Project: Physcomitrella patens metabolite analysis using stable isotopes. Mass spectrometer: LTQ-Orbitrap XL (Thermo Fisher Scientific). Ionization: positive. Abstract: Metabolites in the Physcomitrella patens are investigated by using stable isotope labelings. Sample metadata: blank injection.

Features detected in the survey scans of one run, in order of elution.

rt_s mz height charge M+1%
3201 542.478 1.0e4 - -
3201 640.551 9.8e3 - -
3201 716.604 9.5e3 - -
3201 673.545 9.1e3 - -
3201 659.529 9.0e3 - -
3201 759.276 8.4e3 - -
3201 654.603 7.8e3 - -
3204 473.318 1.8e4 - -
3204 436.306 1.7e4 - -
3204 504.360 1.6e4 - -
3204 448.436 1.5e4 - -
3204 712.609 1.4e4 - -
3204 610.239 1.4e4 - -
3204 340.357 1.3e4 - -
3204 544.457 1.2e4 - -
3204 670.525 1.1e4 - -
3204 594.349 9.7e3 - -
3204 612.359 9.2e3 - -
3206 490.343 1.5e4 - -
3206 719.425 1.4e4 - -
3206 747.456 1.1e4 - -
3206 621.434 1.0e4 - -
3206 704.426 1.0e4 - -
3206 632.473 9.1e3 - -
3212 674.594 1.2e4 - -
3212 510.400 1.2e4 - -
3212 723.143 1.1e4 - -
3212 642.494 1.0e4 - -
3212 528.302 1.0e4 - -
3212 614.535 7.9e3 - -
3212 188.638 7.6e3 - -
3212 188.619 7.5e3 - -
3214 985.723 1.8e4 - -
3214 450.270 1.7e4 - -
3214 600.447 1.6e4 - -
3214 728.604 1.5e4 - -
3214 454.265 1.5e4 - -
3214 600.483 1.5e4 - -
3214 818.563 1.4e4 - -
3214 512.307 1.4e4 - -
3214 556.333 1.3e4 - -
3214 642.566 1.3e4 - -
3214 619.425 1.2e4 - -
3214 846.594 1.2e4 - -
3214 772.593 1.2e4 - -
3214 516.302 1.1e4 - -
3214 904.636 1.0e4 - -
3214 570.292 1.0e4 - -
3214 484.436 1.0e4 - -
3214 910.702 9.6e3 - -
3214 1310.574 9.5e3 - -
3214 564.375 9.2e3 - -
3214 863.592 9.2e3 - -
3214 1224.344 9.2e3 - -
3214 896.686 8.9e3 - -
3214 188.635 8.5e3 - -
3214 532.355 8.5e3 - -
3214 698.557 7.4e3 - -
3217 1188.763 1.6e4 1 92
3217 958.689 1.2e4 - -
3217 701.397 1.0e4 - -
3217 738.624 8.9e3 - -
3220 643.633 1.8e4 - -
3220 686.520 1.5e4 - -
3220 600.520 1.4e4 - -
3220 550.322 1.1e4 - -
3220 631.526 1.0e4 - -
3220 405.264 9.0e3 - -
3220 702.537 7.5e3 - -
3222 642.530 1.2e4 - -
3225 466.301 1.8e4 - -
3225 953.545 1.5e4 - -
3225 496.312 1.4e4 - -
3225 518.405 1.3e4 - -
3225 494.405 1.1e4 - -
3225 948.590 1.1e4 - -
3225 668.582 8.7e3 - -
3225 450.306 8.5e3 - -
3225 670.598 7.6e3 - -
3228 470.420 9.3e3 - -
3228 764.640 8.8e3 - -
3228 576.374 8.6e3 - -
3228 570.349 7.8e3 - -
3228 696.614 6.2e3 - -
3230 481.314 1.3e4 - -
3230 476.358 1.3e4 - -
3230 957.296 1.3e4 - -
3230 428.249 1.1e4 - -
3230 638.608 8.9e3 - -
3230 732.457 8.9e3 - -
3230 625.578 8.9e3 - -
3233 628.499 1.8e4 - -
3233 758.578 1.5e4 - -
3233 658.489 1.4e4 - -
3233 558.473 1.4e4 - -
3233 654.603 1.4e4 - -
3233 198.092 1.3e4 - -
3233 446.275 1.2e4 - -
3233 580.567 1.2e4 - -
3233 506.478 1.0e4 - -
3233 518.333 1.0e4 - -
3233 688.573 1.0e4 - -
3233 965.297 1.0e4 - -
3233 564.338 9.9e3 - -
3233 626.571 9.7e3 - -
3233 890.233 9.3e3 - -
3233 540.499 8.6e3 - -
3233 945.199 8.5e3 - -
3233 790.568 8.3e3 - -
3233 704.531 8.0e3 - -
3233 626.536 8.0e3 - -
3233 188.617 8.0e3 - -
3233 188.622 7.5e3 - -
3233 188.634 7.4e3 - -
3233 540.302 7.1e3 - -
3233 532.421 6.9e3 - -
3233 784.667 6.9e3 - -
3233 188.615 6.9e3 - -
3236 686.557 1.5e4 - -
3236 808.258 1.5e4 - -
3236 557.171 1.2e4 - -
3236 627.378 1.1e4 - -
3236 448.254 1.0e4 - -
3236 1236.360 1.0e4 - -
3236 1103.965 8.4e3 - -
3236 188.640 8.2e3 - -
3236 590.426 7.9e3 - -
3236 188.628 7.5e3 - -
3236 188.622 7.4e3 - -
3236 188.637 7.1e3 - -
3236 839.513 6.6e3 - -
3238 602.499 1.2e4 - -
3238 568.192 1.0e4 - -
3238 432.296 1.0e4 - -
3238 684.614 7.5e3 - -
3238 804.583 6.1e3 - -
3241 674.448 8.6e3 - -
3241 794.242 7.0e3 - -
3243 426.394 1.5e4 - -
3243 781.188 1.4e4 - -
3243 797.162 1.3e4 - -
3243 623.376 9.9e3 - -
3243 646.525 8.8e3 - -
3243 554.426 8.8e3 - -
3243 1179.355 8.7e3 - -
3243 604.442 8.1e3 - -
3243 515.442 7.9e3 - -
3246 462.306 1.2e4 - -
3246 535.349 7.9e3 - -
3248 494.296 1.8e4 - -
3248 614.499 1.5e4 - -
3248 552.338 1.4e4 - -
3248 543.474 1.3e4 - -
3248 719.226 1.0e4 - -
3248 498.416 1.0e4 - -
3248 743.192 1.0e4 - -
3248 484.276 8.6e3 - -
3251 894.492 1.5e4 1 50
3251 476.328 1.3e4 - -
3251 510.400 1.0e4 - -
3251 558.437 9.1e3 - -
3251 572.452 8.5e3 - -
3251 496.276 7.9e3 - -
3251 522.291 7.7e3 - -
3251 586.343 7.4e3 - -
3251 526.322 7.3e3 - -
3254 1031.316 1.5e4 - -
3254 494.405 1.3e4 - -
3254 198.095 1.2e4 - -
3254 450.379 1.0e4 - -
3254 904.636 9.7e3 - -
3254 821.538 7.6e3 - -
3256 698.593 1.9e4 - -
3256 762.500 1.7e4 - -
3256 720.526 1.5e4 - -
3256 789.592 1.4e4 - -
3256 636.468 1.4e4 - -
3256 492.280 1.2e4 - -
3256 586.504 1.1e4 - -
3256 694.460 1.1e4 - -
3256 688.536 9.8e3 - -
3256 578.536 9.7e3 - -
3256 632.473 9.2e3 - -
3256 418.280 9.1e3 - -
3256 830.599 8.7e3 - -
3256 710.630 8.1e3 - -
3256 776.552 8.0e3 - -
3256 832.578 8.0e3 - -
3256 593.158 6.8e3 - -
3256 614.375 6.6e3 - -
3259 775.576 1.7e4 - -
3259 422.275 1.4e4 - -
3259 664.500 8.8e3 - -
3259 659.557 8.1e3 - -
3262 534.371 1.6e4 - -
3262 672.526 1.2e4 - -
3262 466.374 1.1e4 - -
3262 1123.679 1.1e4 - -
3262 650.557 9.4e3 - -
3262 643.210 8.6e3 - -
